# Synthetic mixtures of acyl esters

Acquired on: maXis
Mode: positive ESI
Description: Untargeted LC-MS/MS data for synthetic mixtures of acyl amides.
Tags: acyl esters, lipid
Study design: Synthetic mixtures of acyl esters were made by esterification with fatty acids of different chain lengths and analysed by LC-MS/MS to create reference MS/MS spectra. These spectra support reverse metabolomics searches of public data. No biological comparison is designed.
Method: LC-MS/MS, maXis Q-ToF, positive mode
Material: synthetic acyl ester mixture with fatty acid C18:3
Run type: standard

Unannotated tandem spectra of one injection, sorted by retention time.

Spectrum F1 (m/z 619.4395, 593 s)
540.0058 [8]
617.4544 [4]
619.4404 [100]

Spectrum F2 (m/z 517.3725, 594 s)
209.0804 [5]
515.3605 [10]
517.3735 [100]

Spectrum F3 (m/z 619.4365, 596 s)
540.0056 [8]
558.0204 [4]
617.3678 [4]
617.4294 [6]
619.4401 [100]

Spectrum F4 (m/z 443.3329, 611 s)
441.3262 [4]
443.3320 [100]

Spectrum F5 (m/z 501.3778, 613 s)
499.3687 [5]
501.3732 [100]

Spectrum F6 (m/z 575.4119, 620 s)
573.2969 [2]
573.3667 [3]
573.4045 [3]
575.4111 [100]

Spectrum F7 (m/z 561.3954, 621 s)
167.1108 [4]
195.0997 [5]
197.0824 [3]
265.1357 [4]
559.3922 [8]
561.3953 [100]

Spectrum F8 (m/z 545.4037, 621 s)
197.0768 [4]
545.4020 [100]

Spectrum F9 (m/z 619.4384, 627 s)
475.9891 [3]
539.9955 [7]
617.4160 [4]
619.4383 [100]

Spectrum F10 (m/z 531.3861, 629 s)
153.0895 [2]
195.0994 [3]
529.3697 [3]
529.4505 [4]
531.3866 [100]

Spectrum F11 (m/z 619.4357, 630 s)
455.9804 [3]
539.9985 [5]
617.4284 [4]
619.4381 [100]

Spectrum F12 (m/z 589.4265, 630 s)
193.0479 [4]
587.4040 [5]
587.4578 [6]
589.4265 [100]

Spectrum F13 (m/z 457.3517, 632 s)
209.0799 [4]
457.3501 [100]

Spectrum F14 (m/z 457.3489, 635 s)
455.3409 [5]
457.3495 [100]

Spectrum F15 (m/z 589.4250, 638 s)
329.1497 [10]
587.4087 [5]
589.4243 [100]

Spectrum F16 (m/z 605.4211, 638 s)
603.4027 [11]
603.4812 [5]
605.4238 [100]

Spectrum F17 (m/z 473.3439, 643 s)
305.1622 [5]
471.3002 [5]
471.3280 [6]
473.3468 [100]

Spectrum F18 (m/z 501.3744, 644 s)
181.0825 [6]
253.1025 [5]
499.3858 [7]
501.3753 [100]

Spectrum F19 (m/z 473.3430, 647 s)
179.0742 [4]
197.0742 [6]
471.3463 [5]
473.3445 [100]

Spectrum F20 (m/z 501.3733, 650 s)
499.3403 [6]
501.3755 [100]

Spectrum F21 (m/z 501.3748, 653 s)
193.1190 [5]
501.3757 [100]

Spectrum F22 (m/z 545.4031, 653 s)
545.4009 [100]

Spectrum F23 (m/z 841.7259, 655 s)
309.1689 [3]
782.7450 [3]
839.7050 [10]
841.7247 [100]

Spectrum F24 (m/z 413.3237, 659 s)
179.0666 [7]
207.1007 [5]
209.0791 [7]
223.0921 [7]
237.1143 [9]
411.2062 [7]
413.3226 [100]

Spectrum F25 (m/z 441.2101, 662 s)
179.0648 [39]
181.0796 [42]
193.0845 [46]
193.1163 [35]
195.0992 [67]
209.0780 [59]
221.1148 [63]
223.0925 [58]
237.1096 [65]
255.1180 [43]
262.1531 [32]
268.1255 [46]
295.1508 [48]
311.1429 [35]
323.1851 [32]
381.2050 [35]
438.2380 [70]
439.2350 [100]
